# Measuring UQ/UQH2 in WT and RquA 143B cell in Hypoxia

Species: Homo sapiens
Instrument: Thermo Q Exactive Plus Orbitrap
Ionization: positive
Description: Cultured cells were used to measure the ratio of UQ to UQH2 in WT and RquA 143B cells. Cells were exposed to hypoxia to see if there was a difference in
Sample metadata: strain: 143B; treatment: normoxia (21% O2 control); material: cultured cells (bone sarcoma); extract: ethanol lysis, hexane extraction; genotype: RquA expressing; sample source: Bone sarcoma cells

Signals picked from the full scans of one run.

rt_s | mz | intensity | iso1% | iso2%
590 | 850.487 | 7.5e4 | - | -
590 | 704.329 | 3.3e4 | - | -
590 | 733.962 | 3.3e4 | - | -
590 | 764.028 | 3.1e4 | - | -
590 | 655.562 | 5.1e4 | - | -
590 | 848.474 | 5.2e4 | - | -
590 | 839.442 | 3.9e4 | - | -
590 | 828.453 | 3.2e4 | - | -
590 | 825.466 | 4.0e4 | - | -
590 | 799.480 | 3.3e4 | - | -
590 | 793.469 | 1.3e5 | - | -
590 | 851.483 | 5.3e4 | 82 | -
590 | 632.417 | 4.6e4 | 47 | -
590 | 878.522 | 8.1e4 | - | -
590 | 761.448 | 3.3e4 | - | -
591 | 840.411 | 4.1e4 | - | -
591 | 921.347 | 3.5e4 | - | -
591 | 831.437 | 3.4e4 | - | -
591 | 861.456 | 3.3e4 | - | -
591 | 856.428 | 1.1e5 | 59 | -
591 | 878.537 | 7.4e4 | - | -
591 | 705.847 | 3.2e4 | - | -
591 | 659.880 | 6.7e4 | - | -
591 | 838.429 | 6.6e4 | - | -
591 | 850.644 | 7.7e4 | - | -
591 | 863.656 | 5.4e4 | - | -
591 | 866.656 | 5.2e4 | - | -
591 | 852.472 | 5.0e4 | - | -
591 | 844.488 | 3.7e4 | - | -
591 | 972.737 | 3.4e4 | - | -
591 | 877.506 | 3.2e4 | - | -
591 | 841.436 | 3.1e4 | - | -
591 | 825.649 | 1.0e5 | - | -
591 | 850.480 | 1.0e5 | - | -
591 | 830.415 | 6.6e4 | - | -
591 | 604.535 | 4.5e4 | - | -
591 | 832.447 | 3.3e4 | - | -
591 | 795.470 | 1.6e5 | 43 | -
591 | 826.645 | 9.6e4 | - | -
591 | 858.426 | 6.5e4 | 65 | -
591 | 806.431 | 3.3e4 | - | -
591 | 823.463 | 3.3e4 | - | -
591 | 794.452 | 6.8e4 | - | -
591 | 852.484 | 5.1e4 | - | -
592 | 830.419 | 6.0e4 | - | -
592 | 777.536 | 4.1e4 | - | -
592 | 828.443 | 3.3e4 | - | -
592 | 774.051 | 3.4e4 | - | -
592 | 850.658 | 7.6e4 | - | -
592 | 868.676 | 4.5e4 | - | -
592 | 868.691 | 4.0e4 | - | -
593 | 607.511 | 4.8e4 | - | -
593 | 806.429 | 3.0e4 | - | -
593 | 794.471 | 6.2e4 | - | -
593 | 705.488 | 4.6e4 | - | -
593 | 807.592 | 4.6e4 | - | -
593 | 876.495 | 4.3e4 | - | -
593 | 798.485 | 4.0e4 | - | -
593 | 850.649 | 6.6e4 | - | -
593 | 866.677 | 4.6e4 | - | -
593 | 879.552 | 4.1e4 | - | -
593 | 631.553 | 4.7e4 | - | -
593 | 760.039 | 3.1e4 | - | -
594 | 803.497 | 5.7e4 | - | -
594 | 737.543 | 4.2e4 | - | -
594 | 731.586 | 4.8e4 | - | -
594 | 849.479 | 3.2e4 | - | -
594 | 879.530 | 3.9e4 | - | -
594 | 860.514 | 4.1e4 | - | -
594 | 878.545 | 6.7e4 | - | -
595 | 805.628 | 6.2e4 | - | -
595 | 863.658 | 4.6e4 | - | -
595 | 852.668 | 4.3e4 | - | -
595 | 888.550 | 3.9e4 | - | -
595 | 631.567 | 3.8e4 | - | -
595 | 889.567 | 3.4e4 | - | -
596 | 731.586 | 4.3e4 | - | -
596 | 826.674 | 8.1e4 | - | -
596 | 803.635 | 4.8e4 | - | -
596 | 879.565 | 3.6e4 | - | -
596 | 907.534 | 3.0e4 | - | -
596 | 805.608 | 4.7e4 | - | -
596 | 777.542 | 4.1e4 | - | -
596 | 828.668 | 3.0e4 | - | -
596 | 843.685 | 8.6e4 | - | -
596 | 878.553 | 6.5e4 | - | -
597 | 802.643 | 1.1e5 | 49 | -
597 | 863.656 | 5.1e4 | - | -
597 | 829.698 | 3.7e4 | - | -
597 | 840.665 | 7.8e4 | - | -
597 | 632.646 | 3.8e4 | - | -
597 | 630.632 | 3.7e4 | - | -
597 | 632.637 | 3.9e4 | - | -
597 | 888.548 | 3.5e4 | - | -
597 | 630.621 | 3.0e4 | - | -
598 | 731.593 | 4.9e4 | - | -
598 | 604.529 | 3.4e4 | - | -
598 | 829.718 | 3.7e4 | - | -
598 | 703.482 | 9.7e4 | - | -
599 | 840.664 | 8.1e4 | - | -
599 | 631.553 | 4.0e4 | - | -
599 | 807.586 | 5.8e4 | - | -
